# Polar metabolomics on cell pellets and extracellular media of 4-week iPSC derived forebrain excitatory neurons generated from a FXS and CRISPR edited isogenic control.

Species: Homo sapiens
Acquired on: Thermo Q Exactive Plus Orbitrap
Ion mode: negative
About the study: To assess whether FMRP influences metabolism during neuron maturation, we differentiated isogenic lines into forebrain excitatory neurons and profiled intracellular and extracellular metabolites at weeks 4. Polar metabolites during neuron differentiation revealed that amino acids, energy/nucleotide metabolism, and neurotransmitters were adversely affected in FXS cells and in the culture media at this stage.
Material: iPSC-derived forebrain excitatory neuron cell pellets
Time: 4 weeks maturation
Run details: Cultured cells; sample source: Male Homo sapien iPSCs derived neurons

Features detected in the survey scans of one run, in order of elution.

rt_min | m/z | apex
11.24 | 137.046 | 9.3e4
11.24 | 191.093 | 8.6e4
11.24 | 204.089 | 8.4e4
11.24 | 243.100 | 7.9e4
11.24 | 226.073 | 7.6e4
11.24 | 94.003 | 7.5e4
11.24 | 104.024 | 7.4e4
11.24 | 237.089 | 7.3e4
11.24 | 176.082 | 7.3e4
11.24 | 230.105 | 7.3e4
11.24 | 239.105 | 7.2e4
11.24 | 213.078 | 6.7e4
11.24 | 229.084 | 6.7e4
11.24 | 162.030 | 6.7e4
11.24 | 180.077 | 6.6e4
11.24 | 176.057 | 6.5e4
11.24 | 242.105 | 6.3e4
11.24 | 241.084 | 6.3e4
11.24 | 255.100 | 6.0e4
11.24 | 199.073 | 6.0e4
11.24 | 155.045 | 5.9e4
11.24 | 230.068 | 5.9e4
11.24 | 141.066 | 5.9e4
11.24 | 224.094 | 5.8e4
11.24 | 267.100 | 5.7e4
11.24 | 149.035 | 5.6e4
11.24 | 232.084 | 5.5e4
11.24 | 240.089 | 5.4e4
11.26 | 133.013 | 5.0e5
11.26 | 354.044 | 2.0e5
11.26 | 74.992 | 1.4e5
11.26 | 114.018 | 1.1e5
11.26 | 304.079 | 1.0e5
11.26 | 164.082 | 8.1e4
11.34 | 136.949 | 1.3e5
11.36 | 131.035 | 3.1e5
11.36 | 136.051 | 2.7e5
11.36 | 238.910 | 9.9e4
11.38 | 96.976 | 1.7e5
11.41 | 87.007 | 2.9e5
11.43 | 85.028 | 2.3e5
11.48 | 143.107 | 3.5e5
11.48 | 422.088 | 2.1e5
11.48 | 126.904 | 6.2e4
11.51 | 136.050 | 2.2e5
11.51 | 304.061 | 1.9e5
11.51 | 108.019 | 1.2e5
11.51 | 107.043 | 1.0e5
11.51 | 119.024 | 8.8e4
11.51 | 114.018 | 8.6e4
11.51 | 146.035 | 7.4e4
11.51 | 172.062 | 7.3e4
11.51 | 190.073 | 6.4e4
11.51 | 149.046 | 6.2e4
11.51 | 164.046 | 5.8e4
11.51 | 251.042 | 5.7e4
11.51 | 201.077 | 5.6e4
11.51 | 204.089 | 5.3e4
11.53 | 80.964 | 3.3e5
11.55 | 87.007 | 2.7e5
11.60 | 121.028 | 3.7e5
11.60 | 96.959 | 2.1e5
11.60 | 96.976 | 1.6e5
11.60 | 302.052 | 8.3e4
11.60 | 114.018 | 7.6e4
11.63 | 115.075 | 4.9e5
11.63 | 91.029 | 3.5e5
11.63 | 131.034 | 2.1e5
11.63 | 136.051 | 2.1e5
11.63 | 162.066 | 1.4e5
11.63 | 404.132 | 1.0e5
11.63 | 160.051 | 9.6e4
11.63 | 173.046 | 8.7e4
11.63 | 144.056 | 8.7e4
11.63 | 202.073 | 8.7e4
11.63 | 146.035 | 8.6e4
11.63 | 133.040 | 8.4e4
11.63 | 149.046 | 8.1e4
11.63 | 198.078 | 8.0e4
11.63 | 172.062 | 7.8e4
11.63 | 177.077 | 7.7e4
11.63 | 216.089 | 7.7e4
11.63 | 164.046 | 7.6e4
11.63 | 119.024 | 7.4e4
11.63 | 116.024 | 6.6e4
11.63 | 210.078 | 6.5e4
11.63 | 123.019 | 6.3e4
11.63 | 183.067 | 5.5e4
11.65 | 158.943 | 1.5e5
11.70 | 154.946 | 1.8e5
11.70 | 237.007 | 5.3e4
11.73 | 579.028 | 6.6e4
11.75 | 91.029 | 2.5e5
11.75 | 386.034 | 2.2e5
11.75 | 180.957 | 7.3e4
11.80 | 240.871 | 3.7e5
11.82 | 234.872 | 2.1e5
11.82 | 236.870 | 1.3e5
11.82 | 239.871 | 1.3e5
11.82 | 242.873 | 1.3e5
